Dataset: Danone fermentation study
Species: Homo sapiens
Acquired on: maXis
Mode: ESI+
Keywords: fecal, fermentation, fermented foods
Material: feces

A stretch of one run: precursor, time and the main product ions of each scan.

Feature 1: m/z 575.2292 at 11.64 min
Mz 337.1043, height 100 / Mz 365.1360, height 86 / Mz 261.1116, height 43 / Mz 366.1441, height 27 / Mz 149.0658, height 15 / Mz 563.8979, height 15 / Mz 238.9903, height 11 / Mz 314.8323, height 11 / Mz 288.8220, height 10 / Mz 315.9313, height 10

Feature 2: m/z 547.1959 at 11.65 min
Mz 337.1047, height 100 / Mz 338.1107, height 14 / Mz 233.0773, height 13 / Mz 526.9905, height 11 / Mz 149.0585, height 6 / Mz 517.8022, height 5 / Mz 400.2634, height 4 / Mz 506.1602, height 4 / Mz 133.9715, height 4 / Mz 469.0462, height 4

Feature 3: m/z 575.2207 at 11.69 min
Mz 337.1016, height 100 / Mz 365.1367, height 55 / Mz 261.1090, height 53 / Mz 366.1453, height 19 / Mz 338.1084, height 13 / Mz 515.9531, height 10 / Mz 243.0906, height 9 / Mz 145.0483, height 8 / Mz 149.0627, height 8 / Mz 262.1104, height 7

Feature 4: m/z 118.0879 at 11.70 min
Mz 118.0843, height 100 / Mz 105.5157, height 15 / Mz 94.9433, height 6

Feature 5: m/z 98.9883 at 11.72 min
Mz 98.9844, height 100 / Mz 87.0034, height 18 / Mz 96.0098, height 15 / Mz 80.9734, height 9 / Mz 96.0544, height 5 / Mz 90.9466, height 4 / Mz 77.9959, height 3

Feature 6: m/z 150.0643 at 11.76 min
Mz 150.0647, height 100 / Mz 105.0336, height 81 / Mz 106.0394, height 26 / Mz 95.0481, height 8 / Mz 132.0040, height 7 / Mz 128.9187, height 7 / Mz 128.0170, height 6 / Mz 131.9313, height 6

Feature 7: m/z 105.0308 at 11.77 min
Mz 105.0335, height 100 / Mz 95.0511, height 12 / Mz 78.0432, height 6 / Mz 77.0396, height 5

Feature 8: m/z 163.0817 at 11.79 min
Mz 105.0349, height 100 / Mz 140.0311, height 13 / Mz 131.9724, height 11 / Mz 140.9883, height 11 / Mz 95.0496, height 8 / Mz 121.0671, height 7 / Mz 106.0408, height 5

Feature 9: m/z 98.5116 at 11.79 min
Mz 87.0036, height 100 / Mz 97.0085, height 33 / Mz 80.9727, height 18 / Mz 90.9447, height 16 / Mz 96.0102, height 14

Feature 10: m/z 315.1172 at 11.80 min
Mz 149.0594, height 100 / Mz 150.0630, height 13 / Mz 105.0323, height 11 / Mz 149.0203, height 1

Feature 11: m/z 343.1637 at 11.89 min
Mz 163.0753, height 100 / Mz 105.0346, height 40 / Mz 164.0809, height 11 / Mz 179.0039, height 4 / Mz 244.9508, height 3 / Mz 273.2210, height 3 / Mz 182.9730, height 3 / Mz 295.8775, height 3 / Mz 268.9022, height 2 / Mz 309.8536, height 2

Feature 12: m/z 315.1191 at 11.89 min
Mz 149.0594, height 100 / Mz 150.0632, height 12 / Mz 105.0335, height 12

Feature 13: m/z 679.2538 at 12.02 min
Mz 365.1349, height 100 / Mz 337.1020, height 45 / Mz 366.1379, height 23 / Mz 338.1109, height 17 / Mz 367.1418, height 9 / Mz 630.9752, height 5 / Mz 309.9221, height 5 / Mz 365.2468, height 4 / Mz 562.7778, height 4 / Mz 415.0472, height 4

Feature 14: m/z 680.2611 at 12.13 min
Mz 365.1356, height 100 / Mz 337.1051, height 54 / Mz 366.1422, height 33 / Mz 338.1072, height 22 / Mz 365.0604, height 6 / Mz 105.0325, height 5 / Mz 280.7381, height 5 / Mz 469.0894, height 4 / Mz 600.4464, height 4 / Mz 555.5704, height 4

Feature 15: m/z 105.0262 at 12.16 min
Mz 95.0493, height 100 / Mz 95.0254, height 46

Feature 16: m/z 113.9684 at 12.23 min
Mz 90.9479, height 100 / Mz 108.9567, height 44 / Mz 100.9445, height 24 / Mz 111.0001, height 8 / Mz 89.9524, height 5

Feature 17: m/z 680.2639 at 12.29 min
Mz 365.1365, height 100 / Mz 337.1044, height 60 / Mz 366.1346, height 25 / Mz 338.1083, height 9 / Mz 367.1472, height 4 / Mz 339.1143, height 4 / Mz 435.7699, height 4 / Mz 364.1023, height 4 / Mz 525.9399, height 4 / Mz 608.3278, height 4

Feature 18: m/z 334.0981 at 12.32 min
Mz 149.0595, height 100 / Mz 150.0622, height 20 / Mz 105.0354, height 6 / Mz 151.0640, height 2 / Mz 334.0966, height 2 / Mz 149.0289, height 2 / Mz 233.0823, height 2 / Mz 294.8451, height 1 / Mz 144.1083, height 1 / Mz 296.3644, height 1

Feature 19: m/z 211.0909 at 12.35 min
Mz 149.0589, height 100 / Mz 105.0339, height 26 / Mz 150.0656, height 19 / Mz 188.9260, height 5 / Mz 187.0062, height 4 / Mz 106.0438, height 4 / Mz 165.1629, height 3 / Mz 193.1602, height 3 / Mz 170.8984, height 3 / Mz 205.0080, height 2

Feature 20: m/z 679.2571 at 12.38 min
Mz 365.1366, height 100 / Mz 337.1051, height 53 / Mz 366.1352, height 17 / Mz 338.1108, height 10 / Mz 367.1346, height 4 / Mz 368.0463, height 3 / Mz 602.6698, height 3 / Mz 368.0806, height 3 / Mz 469.0445, height 3 / Mz 511.5121, height 3

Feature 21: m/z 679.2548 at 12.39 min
Mz 365.1389, height 100 / Mz 337.1026, height 55 / Mz 366.1442, height 22 / Mz 338.1070, height 16 / Mz 163.0748, height 6 / Mz 367.1374, height 4 / Mz 365.0622, height 4 / Mz 497.8838, height 3 / Mz 560.1262, height 3 / Mz 499.3453, height 3

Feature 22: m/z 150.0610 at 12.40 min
Mz 105.0326, height 100 / Mz 150.0636, height 65 / Mz 106.0296, height 13 / Mz 77.0393, height 12 / Mz 104.0131, height 10 / Mz 121.0231, height 10 / Mz 122.0191, height 10 / Mz 127.0364, height 9 / Mz 136.9723, height 8 / Mz 131.9997, height 7

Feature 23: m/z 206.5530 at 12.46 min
Mz 105.0333, height 100 / Mz 150.9833, height 16 / Mz 195.0481, height 11 / Mz 137.0121, height 8 / Mz 165.0971, height 8 / Mz 179.0029, height 8 / Mz 183.9266, height 7 / Mz 184.9699, height 7 / Mz 122.0185, height 6 / Mz 184.9353, height 6

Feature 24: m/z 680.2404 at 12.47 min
Mz 365.1367, height 100 / Mz 337.1024, height 42 / Mz 366.1446, height 14 / Mz 338.1078, height 7 / Mz 337.0648, height 3 / Mz 105.0337, height 3 / Mz 366.1017, height 3 / Mz 367.1407, height 2 / Mz 168.9879, height 2 / Mz 634.5963, height 2

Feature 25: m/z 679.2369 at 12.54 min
Mz 365.1323, height 100 / Mz 337.1049, height 66 / Mz 366.1380, height 20 / Mz 338.1099, height 10 / Mz 339.1122, height 6 / Mz 572.4167, height 3 / Mz 149.0616, height 3 / Mz 345.1679, height 3 / Mz 420.7901, height 2 / Mz 536.4461, height 2

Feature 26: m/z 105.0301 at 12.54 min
Mz 95.0481, height 100 / Mz 96.0025, height 49 / Mz 77.0344, height 42

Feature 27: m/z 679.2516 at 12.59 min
Mz 365.1342, height 100 / Mz 337.1069, height 54 / Mz 366.1425, height 27 / Mz 338.1151, height 7 / Mz 365.1884, height 5 / Mz 533.1437, height 3 / Mz 467.0245, height 3 / Mz 338.0871, height 3 / Mz 365.0609, height 3 / Mz 367.1454, height 3

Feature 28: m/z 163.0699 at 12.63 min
Mz 105.0341, height 100 / Mz 95.0513, height 34 / Mz 117.9799, height 18 / Mz 130.0287, height 15 / Mz 116.0056, height 14 / Mz 85.0297, height 13 / Mz 96.9586, height 12 / Mz 139.9814, height 11

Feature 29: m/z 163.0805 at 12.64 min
Mz 105.0335, height 100 / Mz 100.9909, height 11 / Mz 132.0031, height 9 / Mz 139.9842, height 9 / Mz 141.0035, height 9 / Mz 134.9617, height 8 / Mz 140.0269, height 8 / Mz 118.0681, height 7 / Mz 133.0599, height 6 / Mz 105.0067, height 5

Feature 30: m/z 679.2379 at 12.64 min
Mz 365.1359, height 100 / Mz 337.1044, height 41 / Mz 366.1414, height 26 / Mz 338.1060, height 12 / Mz 370.8485, height 4 / Mz 601.3411, height 3 / Mz 99.0826, height 3 / Mz 455.8899, height 3 / Mz 327.8931, height 3 / Mz 466.0736, height 3

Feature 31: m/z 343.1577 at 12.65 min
Mz 163.0747, height 100 / Mz 105.0341, height 27 / Mz 164.0800, height 10 / Mz 149.0613, height 7 / Mz 106.0362, height 5 / Mz 274.9417, height 2 / Mz 200.8718, height 2 / Mz 221.9673, height 2 / Mz 223.0739, height 2 / Mz 283.0317, height 2

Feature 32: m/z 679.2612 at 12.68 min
Mz 365.1359, height 100 / Mz 337.1070, height 59 / Mz 366.1401, height 18 / Mz 338.1094, height 18 / Mz 365.0816, height 4 / Mz 337.0327, height 4 / Mz 360.1036, height 4 / Mz 273.0903, height 4 / Mz 324.8547, height 4 / Mz 563.0347, height 4

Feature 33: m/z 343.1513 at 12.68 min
Mz 163.0735, height 100 / Mz 105.0339, height 44 / Mz 164.0789, height 18 / Mz 285.0302, height 5 / Mz 162.9406, height 4 / Mz 321.0027, height 4 / Mz 223.8731, height 4 / Mz 149.0573, height 4 / Mz 77.0384, height 3 / Mz 264.9882, height 3

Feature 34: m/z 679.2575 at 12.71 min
Mz 365.1360, height 100 / Mz 337.1031, height 51 / Mz 366.1401, height 24 / Mz 338.1083, height 15 / Mz 163.0786, height 6 / Mz 611.6607, height 4 / Mz 332.1599, height 4 / Mz 642.6878, height 4 / Mz 420.8241, height 4 / Mz 415.0211, height 3

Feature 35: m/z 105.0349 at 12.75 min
Mz 105.0331, height 100 / Mz 95.0502, height 30 / Mz 77.0408, height 10

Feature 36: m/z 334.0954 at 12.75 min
Mz 149.0593, height 100 / Mz 334.0952, height 11 / Mz 150.0655, height 10 / Mz 105.0311, height 6 / Mz 95.0485, height 3 / Mz 215.0276, height 3 / Mz 106.0400, height 2 / Mz 268.8934, height 2 / Mz 226.8256, height 2 / Mz 149.0172, height 2

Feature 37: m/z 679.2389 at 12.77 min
Mz 365.1364, height 100 / Mz 337.1044, height 46 / Mz 366.1371, height 19 / Mz 338.1034, height 18 / Mz 337.0686, height 5 / Mz 105.0319, height 5 / Mz 367.1371, height 5 / Mz 610.7870, height 3 / Mz 400.7484, height 3 / Mz 179.0061, height 3

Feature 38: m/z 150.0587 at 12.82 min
Mz 105.0335, height 100 / Mz 106.0367, height 24 / Mz 122.0136, height 8 / Mz 105.9599, height 8 / Mz 117.9418, height 7 / Mz 132.0041, height 5

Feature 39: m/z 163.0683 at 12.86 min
Mz 105.0326, height 100 / Mz 149.9764, height 17 / Mz 117.9821, height 15 / Mz 95.0522, height 12 / Mz 144.9548, height 10 / Mz 116.9624, height 10 / Mz 136.9495, height 8

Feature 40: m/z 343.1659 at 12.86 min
Mz 163.0761, height 100 / Mz 105.0332, height 18 / Mz 164.0792, height 12 / Mz 149.0571, height 5 / Mz 139.0555, height 3 / Mz 307.0551, height 2 / Mz 283.0334, height 2 / Mz 162.8854, height 2 / Mz 163.0138, height 2 / Mz 297.9383, height 2

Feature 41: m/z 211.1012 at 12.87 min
Mz 149.0603, height 100 / Mz 105.0332, height 36 / Mz 150.0613, height 14 / Mz 106.0386, height 5 / Mz 149.1469, height 3 / Mz 204.9795, height 3 / Mz 163.0791, height 3 / Mz 175.1481, height 3 / Mz 196.9904, height 3 / Mz 186.9257, height 3

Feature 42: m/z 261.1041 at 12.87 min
Mz 182.0812, height 100 / Mz 222.0096, height 65 / Mz 105.0314, height 53 / Mz 200.9335, height 47 / Mz 201.8978, height 40 / Mz 219.9259, height 40 / Mz 182.9778, height 39 / Mz 243.0629, height 39 / Mz 83.0476, height 38 / Mz 205.8926, height 32

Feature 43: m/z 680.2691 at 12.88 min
Mz 365.1372, height 100 / Mz 337.1038, height 33 / Mz 366.1421, height 19 / Mz 338.1037, height 13 / Mz 105.0313, height 3 / Mz 534.8176, height 3 / Mz 197.0125, height 2 / Mz 367.1677, height 2 / Mz 100.0240, height 2 / Mz 306.0919, height 2

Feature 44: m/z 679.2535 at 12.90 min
Mz 365.1365, height 100 / Mz 337.1040, height 53 / Mz 366.1415, height 32 / Mz 338.1053, height 5 / Mz 366.0905, height 5 / Mz 621.7056, height 5 / Mz 419.2434, height 4 / Mz 571.2824, height 4 / Mz 421.1998, height 4 / Mz 640.0485, height 4

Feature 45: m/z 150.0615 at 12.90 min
Mz 105.0338, height 100 / Mz 150.0624, height 52 / Mz 132.0034, height 10 / Mz 95.0148, height 8 / Mz 109.0649, height 5 / Mz 122.0195, height 5 / Mz 106.0344, height 4

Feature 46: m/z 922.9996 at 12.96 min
Mz 923.0132, height 100 / Mz 789.9896, height 52 / Mz 677.9775, height 29 / Mz 247.9367, height 20 / Mz 321.9282, height 19 / Mz 565.9617, height 19 / Mz 453.9481, height 13 / Mz 791.0020, height 11 / Mz 245.9342, height 10 / Mz 678.9799, height 9

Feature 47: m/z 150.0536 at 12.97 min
Mz 105.0325, height 100 / Mz 106.0381, height 24 / Mz 128.0190, height 10 / Mz 98.0370, height 7 / Mz 132.0050, height 6 / Mz 139.9826, height 6 / Mz 146.9780, height 5

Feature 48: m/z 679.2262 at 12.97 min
Mz 365.1372, height 100 / Mz 337.1044, height 72 / Mz 366.1407, height 20 / Mz 338.1075, height 16 / Mz 367.1339, height 7 / Mz 391.0811, height 4 / Mz 676.6745, height 4 / Mz 502.6905, height 4 / Mz 436.9882, height 3 / Mz 574.9046, height 3

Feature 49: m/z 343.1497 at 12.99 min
Mz 163.0753, height 100 / Mz 105.0345, height 35 / Mz 149.0623, height 11 / Mz 164.0786, height 11 / Mz 283.0278, height 7 / Mz 163.0423, height 5 / Mz 106.0361, height 4 / Mz 318.9544, height 4 / Mz 164.0589, height 3 / Mz 295.8885, height 3

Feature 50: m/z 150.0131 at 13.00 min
Mz 105.0334, height 100 / Mz 105.0152, height 19 / Mz 77.0337, height 18 / Mz 150.0145, height 16 / Mz 106.0399, height 16 / Mz 84.9570, height 10 / Mz 128.0231, height 9 / Mz 95.0511, height 8
